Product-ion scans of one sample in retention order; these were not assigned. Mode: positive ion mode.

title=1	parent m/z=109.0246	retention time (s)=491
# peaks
67.056   24 / 70.944   24 / 74.999   55 / 77.003   89 / 81.072   20 / 84.005   22
86.008   999 / 87.006   248 / 95.014   150 / 96.011   35 / 98.015   108 / 109.025   62
//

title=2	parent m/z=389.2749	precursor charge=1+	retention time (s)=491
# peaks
81.072   39 / 93.072   31 / 95.087   40 / 97.067   271 / 105.072   32 / 107.087   42
109.067   43 / 119.088   33 / 121.067   41 / 121.104   33 / 133.103   41 / 145.104   34
147.119   46 / 149.098   34 / 159.120   74 / 163.114   30 / 175.114   44 / 177.130   85
335.241   46 / 353.253   85 / 371.264   100 / 389.275   999
//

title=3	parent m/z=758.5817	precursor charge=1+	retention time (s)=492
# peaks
60.083   80 / 71.075   37 / 86.098   365 / 98.986   31 / 104.109   25 / 125.002   231
184.076   999 / 758.581   599
//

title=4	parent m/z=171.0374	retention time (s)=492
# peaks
55.056   91 / 72.046   518 / 72.939   55 / 78.999   159 / 83.088   134 / 84.046   43
88.955   34 / 89.073   573 / 89.942   42 / 97.010   843 / 102.015   42 / 107.953   42
120.026   491 / 125.963   50 / 130.010   377 / 130.969   59 / 143.042   46 / 146.964   35
147.966   34 / 148.021   999 / 148.979   236 / 171.037   103
//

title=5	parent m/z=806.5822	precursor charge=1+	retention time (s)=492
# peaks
60.083   86 / 71.075   46 / 86.098   431 / 98.986   32 / 104.109   31 / 125.002   248
146.984   29 / 184.076   999 / 806.581   748
//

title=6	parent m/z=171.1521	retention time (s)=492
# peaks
55.056   107 / 60.988   31 / 72.046   527 / 72.939   56 / 78.999   171 / 83.088   160
84.046   32 / 89.073   623 / 89.942   60 / 97.010   861 / 102.015   59 / 107.953   89
120.026   405 / 125.963   66 / 128.953   36 / 129.955   38 / 130.010   418 / 130.969   119
143.042   38 / 148.021   999 / 148.979   418 / 171.152   912
//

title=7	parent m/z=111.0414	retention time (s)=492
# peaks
72.939   40 / 78.001   82 / 79.001   38 / 87.006   660 / 88.006   999 / 89.004   22
96.011   84 / 97.012   829 / 98.009   30 / 99.016   120 / 100.013   23 / 106.017   53
//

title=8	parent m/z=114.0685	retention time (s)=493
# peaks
55.056   10 / 58.067   13 / 68.051   93 / 69.071   10 / 70.067   10 / 71.031   9
72.046   15 / 72.083   11 / 72.939   225 / 79.056   8 / 86.073   105 / 90.950   113
91.003   68 / 96.046   9 / 97.067   7 / 100.008   15 / 104.084   33 / 108.960   27
114.068   999
//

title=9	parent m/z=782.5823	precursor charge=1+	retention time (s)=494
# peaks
60.083   86 / 71.075   46 / 86.098   407 / 98.986   35 / 104.109   27 / 125.002   250
184.076   999 / 782.581   666
//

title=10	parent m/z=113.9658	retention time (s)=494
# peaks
58.067   48 / 63.019   35 / 68.051   429 / 69.072   49 / 72.046   87 / 72.082   40
72.939   999 / 79.056   43 / 83.088   40 / 86.073   514 / 88.978   33 / 90.950   465
91.003   310 / 96.083   48 / 100.008   102 / 104.084   120 / 108.961   68 / 113.966   230
//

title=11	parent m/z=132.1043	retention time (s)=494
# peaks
69.072   41 / 86.062   24 / 86.098   999 / 88.006   103 / 89.004   46 / 97.012   124
98.009   85 / 112.020   21 / 115.967   25 / 132.104   37
//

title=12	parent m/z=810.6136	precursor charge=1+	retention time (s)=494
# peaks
60.083   88 / 71.075   37 / 86.098   420 / 98.986   34 / 104.109   34 / 125.002   261
184.076   999 / 810.612   558
//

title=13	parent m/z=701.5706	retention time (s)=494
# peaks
60.083   83 / 71.075   30 / 86.098   358 / 98.986   26 / 104.109   25 / 125.002   230
184.076   999 / 701.570   475
//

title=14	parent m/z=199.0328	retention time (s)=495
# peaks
55.936   47 / 74.098   150 / 78.999   97 / 97.010   209 / 100.078   49 / 106.994   417
120.026   22 / 125.005   999 / 128.953   87 / 130.010   58 / 135.947   28 / 146.964   73
148.021   104 / 153.958   22 / 158.005   469 / 158.964   38 / 176.016   408 / 176.975   22
199.032   24
//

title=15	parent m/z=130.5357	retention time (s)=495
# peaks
56.051   23 / 60.988   41 / 67.937   39 / 71.931   31 / 78.999   119 / 84.046   321
84.083   590 / 85.009   157 / 85.050   25 / 85.086   31 / 88.006   26 / 89.942   23
93.039   28 / 97.010   999 / 107.952   23 / 108.025   107 / 120.026   386 / 125.005   23
125.963   42
//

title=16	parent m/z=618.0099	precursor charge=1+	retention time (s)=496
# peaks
58.067   77 / 72.083   520 / 131.051   21 / 159.047   49 / 201.094   76 / 217.926   19
372.827   197 / 546.935   63 / 618.009   999
//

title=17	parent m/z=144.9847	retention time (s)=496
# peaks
53.040   21 / 57.035   22 / 62.931   266 / 71.051   91 / 81.035   22 / 93.039   26
99.046   297 / 103.958   49 / 121.968   999 / 122.022   24 / 127.041   92 / 144.985   162
//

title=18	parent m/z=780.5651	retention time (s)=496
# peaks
56.051   29 / 57.072   45 / 60.083   50 / 67.056   57 / 69.072   17 / 70.067   23
71.075   60 / 71.087   28 / 81.072   61 / 84.083   26 / 86.098   386 / 95.088   51
98.986   17 / 104.109   20 / 109.103   17 / 125.002   169 / 146.984   230 / 184.076   674
597.491   20 / 776.232   17 / 776.809   20 / 780.564   999
//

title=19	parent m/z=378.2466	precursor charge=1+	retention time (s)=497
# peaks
55.056   47 / 67.056   62 / 69.072   29 / 70.067   25 / 79.056   55 / 81.072   57
82.067   227 / 91.056   39 / 93.072   57 / 94.067   31 / 95.075   21 / 95.088   41
96.083   47 / 107.087   28 / 121.103   27 / 245.231   36 / 260.241   23 / 262.257   999
280.268   25 / 299.143   27 / 360.235   90 / 378.246   223
//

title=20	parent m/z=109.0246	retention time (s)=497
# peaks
67.056   26 / 75.000   36 / 77.003   79 / 78.001   30 / 86.008   999 / 87.006   471
95.014   131 / 96.011   57 / 98.015   118 / 109.024   56
//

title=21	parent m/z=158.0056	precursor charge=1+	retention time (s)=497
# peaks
55.936   25 / 78.999   113 / 97.010   408 / 106.994   232 / 112.114   24 / 120.026   53
125.005   999 / 130.010   53 / 148.021   147 / 158.005   21
//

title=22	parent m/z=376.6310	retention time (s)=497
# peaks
74.008   540 / 74.026   712 / 88.041   378 / 120.013   466 / 125.007   281 / 151.986   457
152.994   999 / 225.105   149 / 227.122   130 / 238.112   81 / 239.122   114 / 283.112   106
284.117   82 / 285.129   97 / 297.128   658 / 298.133   128 / 299.143   188 / 307.115   180
323.101   616 / 329.101   148 / 335.172   121 / 368.126   654
//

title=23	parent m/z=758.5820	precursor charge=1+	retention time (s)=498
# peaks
60.083   82 / 71.075   36 / 86.098   357 / 98.986   25 / 104.109   26 / 125.002   223
184.076   999 / 758.581   573
//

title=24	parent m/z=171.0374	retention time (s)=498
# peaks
55.056   96 / 57.071   37 / 72.046   501 / 72.939   58 / 78.999   137 / 83.087   164
88.955   49 / 89.073   635 / 89.942   63 / 97.010   879 / 102.015   37 / 107.953   50
120.026   477 / 125.963   50 / 130.010   408 / 130.968   64 / 143.042   39 / 146.964   42
147.965   35 / 148.021   999 / 148.979   253 / 171.037   104
//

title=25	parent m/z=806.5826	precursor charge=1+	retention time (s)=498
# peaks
60.083   86 / 71.075   48 / 86.098   447 / 98.986   35 / 104.109   26 / 125.002   251
146.984   43 / 184.076   999 / 806.581   761
//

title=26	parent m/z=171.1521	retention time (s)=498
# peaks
55.056   93 / 57.072   36 / 71.931   40 / 72.046   496 / 72.939   59 / 78.999   150
83.088   145 / 88.955   33 / 89.073   507 / 89.942   83 / 97.010   779 / 102.015   29
107.953   77 / 120.026   415 / 125.963   82 / 128.953   36 / 130.010   365 / 130.969   111
143.042   47 / 148.021   999 / 148.979   396 / 171.152   826
//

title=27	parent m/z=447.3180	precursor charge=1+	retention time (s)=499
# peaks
55.056   92 / 81.072   162 / 93.072   112 / 95.088   110 / 97.067   310 / 97.103   126
107.088   85 / 119.088   106 / 143.088   133 / 145.104   199 / 157.103   87 / 171.119   88
183.120   83 / 209.135   87 / 241.163   81 / 253.163   141 / 267.178   116 / 268.186   165
393.284   410 / 411.296   999 / 429.307   634 / 447.318   914
//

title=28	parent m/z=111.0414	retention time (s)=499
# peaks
57.937   20 / 68.051   35 / 69.060   26 / 72.939   33 / 78.001   91 / 79.001   32
83.062   28 / 87.006   808 / 88.006   999 / 89.003   33 / 90.010   35 / 96.011   92
97.012   968 / 99.015   188 / 100.013   44 / 106.017   69
//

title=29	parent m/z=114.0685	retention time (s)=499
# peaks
55.056   10 / 59.051   8 / 68.051   96 / 69.035   7 / 69.072   17 / 70.067   12
72.046   20 / 72.939   200 / 83.088   7 / 86.062   19 / 86.073   104 / 90.002   9
90.950   99 / 91.003   64 / 96.083   8 / 100.008   16 / 104.084   32 / 108.961   20
114.068   999
//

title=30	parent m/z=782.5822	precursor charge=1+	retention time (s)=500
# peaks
60.083   86 / 71.075   41 / 86.098   409 / 98.986   31 / 104.109   28 / 125.002   251
184.076   999 / 782.581   670
//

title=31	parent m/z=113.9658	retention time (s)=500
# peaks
54.979   37 / 55.056   38 / 58.067   56 / 65.883   33 / 68.051   443 / 69.035   35
69.072   58 / 70.067   57 / 72.046   87 / 72.939   999 / 83.088   33 / 86.062   94
86.073   449 / 90.950   419 / 91.003   253 / 100.008   79 / 104.084   116 / 108.961   76
113.966   225
//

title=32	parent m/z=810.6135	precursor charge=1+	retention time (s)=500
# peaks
60.083   101 / 71.075   50 / 86.098   425 / 98.986   37 / 104.109   30 / 125.002   266
184.076   999 / 810.612   669
//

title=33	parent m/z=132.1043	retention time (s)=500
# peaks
69.072   36 / 86.062   22 / 86.098   999 / 88.006   127 / 89.004   77 / 97.012   139
98.009   84 / 115.966   38 / 132.104   44
//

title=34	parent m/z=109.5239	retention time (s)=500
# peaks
72.939   20 / 78.001   99 / 86.008   60 / 87.006   999 / 96.011   137
//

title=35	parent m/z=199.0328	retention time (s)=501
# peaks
55.936   44 / 74.098   164 / 78.999   95 / 97.010   197 / 100.078   37 / 106.994   426
125.005   999 / 128.953   61 / 130.010   49 / 135.948   26 / 146.964   76 / 148.021   89
153.958   28 / 158.005   471 / 158.964   39 / 176.016   382 / 176.975   22 / 199.033   25
//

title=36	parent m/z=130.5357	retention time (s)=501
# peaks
56.051   42 / 60.988   36 / 67.937   38 / 71.931   21 / 78.999   92 / 84.046   304
84.083   519 / 85.009   180 / 85.050   22 / 85.086   28 / 93.039   47 / 94.014   42
97.010   999 / 102.015   23 / 108.025   87 / 120.026   360 / 125.963   35 / 126.974   29
//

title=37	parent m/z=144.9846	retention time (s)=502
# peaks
62.931   272 / 71.051   81 / 93.039   23 / 99.046   254 / 103.958   43 / 121.968   999
127.041   56 / 144.985   150
//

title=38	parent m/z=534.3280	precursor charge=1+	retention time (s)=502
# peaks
60.083   144 / 67.056   20 / 71.075   39 / 81.072   32 / 86.098   398 / 91.056   17
95.087   18 / 98.986   21 / 104.109   759 / 125.002   168 / 184.076   759 / 516.318   31
534.328   999
//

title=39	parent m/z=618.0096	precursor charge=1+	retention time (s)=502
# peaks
58.067   87 / 72.083   484 / 86.098   22 / 104.109   25 / 125.002   18 / 131.052   14
159.047   50 / 184.076   49 / 185.081   11 / 201.094   79 / 217.926   19 / 276.082   11
372.828   216 / 546.936   63 / 618.010   999
//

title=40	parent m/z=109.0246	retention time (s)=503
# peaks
67.056   25 / 74.999   41 / 77.003   85 / 78.001   28 / 86.008   999 / 87.006   256
95.014   135 / 96.011   40 / 98.016   92 / 109.024   46
//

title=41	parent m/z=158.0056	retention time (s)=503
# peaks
55.936   31 / 78.999   142 / 97.010   445 / 106.994   250 / 112.114   28 / 120.026   56
125.005   999 / 130.010   56 / 148.021   164 / 158.006   21
//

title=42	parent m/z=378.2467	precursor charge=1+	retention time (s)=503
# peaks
55.056   57 / 67.056   46 / 69.072   32 / 70.067   27 / 79.056   47 / 81.072   64
82.067   242 / 91.056   44 / 93.072   71 / 94.067   35 / 95.088   53 / 96.083   52
107.087   29 / 109.104   20 / 184.077   35 / 245.229   37 / 260.241   23 / 262.257   999
280.267   27 / 360.236   80 / 369.242   29 / 378.247   214
//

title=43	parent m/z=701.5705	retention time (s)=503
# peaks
60.083   81 / 71.075   28 / 86.098   360 / 98.986   26 / 104.109   33 / 125.002   213
184.076   999 / 701.570   562
//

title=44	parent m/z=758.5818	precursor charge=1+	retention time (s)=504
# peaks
60.083   81 / 71.075   39 / 86.098   384 / 98.986   30 / 104.109   25 / 125.002   241
184.076   999 / 758.581   659
//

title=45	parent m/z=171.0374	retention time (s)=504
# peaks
55.056   115 / 60.988   30 / 72.046   577 / 72.939   64 / 78.999   147 / 83.088   159
88.955   32 / 89.073   646 / 89.942   40 / 97.010   892 / 102.015   50 / 107.952   35
120.026   489 / 125.963   57 / 130.010   459 / 130.052   32 / 130.969   70 / 143.042   38
146.964   37 / 148.021   999 / 148.979   246 / 171.037   113
//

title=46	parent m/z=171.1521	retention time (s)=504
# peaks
55.056   92 / 71.931   30 / 72.046   511 / 72.939   79 / 78.999   159 / 83.088   146
84.046   31 / 88.955   37 / 89.073   550 / 89.942   79 / 90.950   34 / 97.010   709
107.952   89 / 120.026   407 / 125.963   87 / 130.010   324 / 130.969   139 / 143.042   44
146.964   31 / 148.021   999 / 148.979   396 / 171.152   844
//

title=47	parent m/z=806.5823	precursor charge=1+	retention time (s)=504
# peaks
60.083   79 / 71.075   45 / 86.098   441 / 98.986   33 / 104.109   24 / 125.002   244
146.984   35 / 184.076   999 / 806.581   670
//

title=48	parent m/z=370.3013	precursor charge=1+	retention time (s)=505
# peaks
57.035   23 / 60.083   104 / 69.072   21 / 85.030   999 / 144.104   30 / 370.301   779
//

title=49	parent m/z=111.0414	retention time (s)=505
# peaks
68.051   21 / 72.939   34 / 78.001   41 / 79.001   23 / 87.006   743 / 88.006   999
89.004   48 / 90.950   20 / 96.011   62 / 97.012   748 / 99.015   161 / 100.014   24
106.017   37
//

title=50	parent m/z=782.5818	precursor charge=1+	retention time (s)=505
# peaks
60.083   79 / 71.075   37 / 86.098   373 / 98.986   27 / 104.109   26 / 125.002   238
184.076   999 / 782.581   642
//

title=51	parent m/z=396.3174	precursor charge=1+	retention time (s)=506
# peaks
55.056   46 / 57.035   32 / 60.083   127 / 67.056   28 / 69.072   60 / 81.072   43
83.087   21 / 85.030   974 / 95.088   31 / 109.103   25 / 144.104   36 / 396.317   999
//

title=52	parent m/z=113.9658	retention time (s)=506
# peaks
68.051   360 / 69.072   62 / 70.067   46 / 71.005   33 / 72.046   56 / 72.082   42
72.939   999 / 83.087   57 / 86.062   60 / 86.073   388 / 90.950   443 / 91.003   260
96.047   45 / 100.008   128 / 104.084   80 / 108.960   80 / 113.966   220
//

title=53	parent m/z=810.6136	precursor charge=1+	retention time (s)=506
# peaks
60.083   92 / 71.075   47 / 86.098   433 / 98.986   32 / 104.109   25 / 125.002   252
184.076   999 / 185.079   21 / 810.613   639
//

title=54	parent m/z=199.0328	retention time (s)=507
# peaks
55.936   35 / 74.098   151 / 78.999   85 / 88.970   24 / 97.010   215 / 100.078   45
106.994   401 / 120.026   29 / 125.005   999 / 128.953   83 / 130.010   53 / 135.947   26
146.964   70 / 148.021   112 / 153.958   30 / 158.005   475 / 158.964   37 / 176.016   395
176.974   25 / 199.033   24
//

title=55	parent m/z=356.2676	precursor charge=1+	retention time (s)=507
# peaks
55.056   106 / 61.012   169 / 67.056   492 / 69.072   204 / 79.056   144 / 81.072   538
83.087   100 / 87.028   183 / 91.056   99 / 93.072   210 / 95.088   454 / 101.044   67
105.072   67 / 107.088   176 / 109.103   173 / 121.103   134 / 123.119   76 / 135.119   83
157.107   107 / 279.219   147 / 339.241   999 / 356.267   925
//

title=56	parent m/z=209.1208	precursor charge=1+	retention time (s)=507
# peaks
53.004   7 / 55.056   9 / 57.072   76 / 65.040   8 / 69.072   10 / 79.056   10
81.072   7 / 83.051   6 / 85.067   10 / 93.035   8 / 93.072   7 / 99.083   6
107.051   8 / 121.031   41 / 127.041   6 / 135.046   147 / 139.041   214 / 153.057   309
163.115   7 / 191.110   12 / 209.121   999
//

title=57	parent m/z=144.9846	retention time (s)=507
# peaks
62.931   292 / 71.051   60 / 99.046   260 / 103.958   53 / 121.968   999 / 122.022   20
127.041   59 / 144.985   153
//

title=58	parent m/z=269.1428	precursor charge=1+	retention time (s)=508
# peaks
135.046   29 / 139.041   62 / 153.057   102 / 209.121   999 / 251.132   236 / 269.142   22
//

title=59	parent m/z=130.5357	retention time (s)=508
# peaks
56.051   34 / 60.988   41 / 67.937   41 / 71.931   37 / 74.098   23 / 76.004   23
78.999   124 / 84.046   289 / 84.083   496 / 85.009   215 / 86.062   27 / 89.942   26
93.039   36 / 94.014   38 / 97.010   999 / 107.953   25 / 108.025   107 / 118.945   29
120.026   372 / 125.005   22 / 125.963   39 / 126.974   29
//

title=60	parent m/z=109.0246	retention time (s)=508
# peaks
71.942   21 / 75.000   38 / 77.003   86 / 78.001   23 / 86.008   999 / 87.006   258
95.014   132 / 96.011   50 / 98.016   100 / 109.024   48
//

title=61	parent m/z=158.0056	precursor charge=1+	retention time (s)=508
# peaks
55.936   29 / 78.999   117 / 97.010   451 / 106.994   269 / 112.114   27 / 120.026   49
125.005   999 / 130.010   53 / 148.021   169 / 158.006   21
//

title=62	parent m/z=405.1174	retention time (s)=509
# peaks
51.942   53 / 55.936   28 / 67.056   29 / 70.960   95 / 72.939   111 / 88.970   38
90.950   52 / 170.977   35 / 179.146   32 / 237.061   211 / 255.072   74 / 279.072   66
281.051   606 / 295.067   29 / 297.083   262 / 320.102   112 / 322.079   41 / 338.110   60
361.126   30 / 364.090   999 / 382.075   116 / 405.119   116
//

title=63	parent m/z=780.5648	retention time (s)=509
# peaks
55.056   19 / 57.072   40 / 60.083   56 / 67.056   50 / 69.072   25 / 70.067   16
71.075   51 / 71.087   36 / 79.056   21 / 81.072   59 / 83.087   21 / 85.103   17
86.098   376 / 95.088   51 / 98.986   17 / 104.109   16 / 109.103   18 / 125.002   143
146.984   221 / 184.076   525 / 575.512   18 / 780.564   999
//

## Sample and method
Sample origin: Homo sapiens
Study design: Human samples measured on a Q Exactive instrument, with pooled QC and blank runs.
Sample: method: Q Exactive
Project: data grenoble-08-06-2020-blabla
